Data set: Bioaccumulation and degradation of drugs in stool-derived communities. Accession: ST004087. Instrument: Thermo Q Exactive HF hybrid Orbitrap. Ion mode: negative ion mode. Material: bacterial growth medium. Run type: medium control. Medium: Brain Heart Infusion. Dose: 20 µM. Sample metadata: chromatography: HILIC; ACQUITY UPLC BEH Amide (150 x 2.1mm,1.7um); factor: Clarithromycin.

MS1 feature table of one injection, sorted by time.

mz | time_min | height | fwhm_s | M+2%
372.214 | 0.93 | 1.4e5 | 3 | -
220.081 | 0.93 | 1.3e5 | 2 | -
285.029 | 0.93 | 1.3e5 | 2 | -
331.115 | 0.93 | 1.1e6 | 2 | -
287.125 | 0.93 | 7.1e5 | 12 | -
80.964 | 0.93 | 3.8e5 | 4 | -
301.084 | 0.93 | 3.4e5 | 4 | -
269.114 | 0.93 | 3.1e5 | 9 | -
169.098 | 0.93 | 2.8e5 | 4 | -
417.200 | 0.93 | 1.5e5 | 5 | -
124.027 | 0.93 | 1.3e5 | 3 | -
385.071 | 0.94 | 4.3e5 | 4 | -
140.035 | 0.94 | 3.7e5 | 6 | -
114.055 | 0.94 | 3.6e5 | 6 | -
128.071 | 0.94 | 3.6e5 | 11 | -
171.946 | 0.94 | 3.2e5 | 3 | -
355.207 | 0.94 | 3.0e5 | 6 | -
276.055 | 0.94 | 2.9e5 | 15 | -
362.136 | 0.94 | 2.6e5 | 2 | -
273.092 | 0.94 | 2.5e5 | 6 | -
168.030 | 0.94 | 1.9e5 | 4 | -
444.199 | 0.94 | 1.7e5 | 5 | -
279.093 | 0.94 | 1.7e5 | 5 | -
202.072 | 0.95 | 1.0e6 | 8 | -
316.151 | 0.95 | 5.5e5 | 3 | -
201.088 | 0.95 | 3.5e5 | 2 | -
152.986 | 0.95 | 2.7e5 | 9 | -
144.959 | 0.95 | 2.7e5 | 3 | -
253.093 | 0.95 | 2.4e5 | 3 | -
170.082 | 0.95 | 2.1e5 | 4 | -
212.056 | 0.95 | 2.0e5 | 3 | -
392.177 | 0.95 | 2.0e5 | 5 | -
426.245 | 0.95 | 1.9e5 | 5 | -
138.986 | 0.95 | 1.5e5 | 5 | -
152.996 | 0.95 | 1.3e5 | 6 | -
181.050 | 0.95 | 1.4e6 | 5 | -
172.061 | 0.95 | 1.4e6 | 5 | -
115.020 | 0.95 | 1.1e6 | 3 | -
94.994 | 0.95 | 1.0e6 | 4 | -
156.030 | 0.95 | 7.0e5 | 2 | -
157.011 | 0.95 | 4.9e5 | 4 | -
245.984 | 0.95 | 4.7e5 | 2 | -
229.952 | 0.95 | 4.7e5 | 3 | -
323.007 | 0.95 | 4.5e5 | 3 | -
99.925 | 0.95 | 4.4e5 | 7 | -
198.023 | 0.95 | 3.5e5 | 6 | -
415.220 | 0.95 | 3.4e5 | 5 | -
127.000 | 0.95 | 3.4e5 | 5 | -
191.014 | 0.95 | 3.0e5 | 7 | -
172.007 | 0.95 | 2.0e5 | 7 | -
238.049 | 0.95 | 2.0e5 | 4 | -
386.114 | 0.95 | 1.6e5 | 2 | -
228.087 | 0.95 | 1.4e5 | 4 | -
353.135 | 0.96 | 1.5e6 | 4 | -
173.045 | 0.96 | 1.4e6 | 9 | -
232.975 | 0.96 | 1.4e6 | 3 | -
332.096 | 0.96 | 1.0e6 | 4 | -
316.121 | 0.96 | 8.7e5 | 4 | -
460.231 | 0.96 | 8.5e5 | 3 | -
281.099 | 0.96 | 7.9e5 | 4 | -
363.141 | 0.96 | 7.9e5 | 3 | -
89.260 | 0.96 | 7.3e5 | 3 | -
88.788 | 0.96 | 7.1e5 | 4 | -
160.061 | 0.96 | 7.1e5 | 4 | -
244.968 | 0.96 | 4.0e5 | 2 | -
278.981 | 0.96 | 3.9e5 | 3 | -
213.124 | 0.96 | 3.3e5 | 5 | -
223.020 | 0.96 | 3.1e5 | 5 | -
231.967 | 0.96 | 2.8e5 | 2 | -
161.026 | 0.96 | 2.6e5 | 4 | -
315.125 | 0.96 | 2.2e5 | 2 | -
444.235 | 0.96 | 2.0e5 | 2 | -
227.103 | 0.96 | 1.9e5 | 13 | -
155.034 | 0.96 | 1.8e5 | 4 | -
179.056 | 0.97 | 1.3e6 | 4 | -
254.080 | 0.97 | 1.1e6 | 4 | -
308.135 | 0.97 | 7.6e5 | 3 | -
144.991 | 0.97 | 6.2e5 | 72 | -
176.997 | 0.97 | 4.4e5 | 13 | -
71.013 | 0.97 | 4.4e5 | 6 | -
299.080 | 0.97 | 4.0e5 | 6 | -
80.964 | 0.97 | 3.8e5 | 3 | -
146.082 | 0.97 | 3.5e5 | 3 | -
114.024 | 0.97 | 3.5e5 | 2 | -
256.077 | 0.97 | 3.4e5 | 3 | -
318.137 | 0.97 | 3.3e5 | 3 | -
321.167 | 0.97 | 3.2e5 | 7 | -
350.136 | 0.97 | 3.0e5 | 2 | -
391.172 | 0.97 | 2.6e5 | 2 | -
364.152 | 0.97 | 2.6e5 | 2 | -
177.041 | 0.97 | 2.3e5 | 9 | -
260.078 | 0.97 | 2.2e5 | 5 | -
274.130 | 0.97 | 2.0e5 | 12 | -
133.050 | 0.97 | 1.8e5 | 7 | -
181.017 | 0.97 | 1.7e5 | 5 | -
201.038 | 0.98 | 1.1e6 | 4 | -
186.045 | 0.98 | 9.1e5 | 5 | -
408.169 | 0.98 | 2.1e5 | 2 | -
87.008 | 0.98 | 1.1e6 | 6 | -
263.125 | 0.98 | 6.3e5 | 4 | -
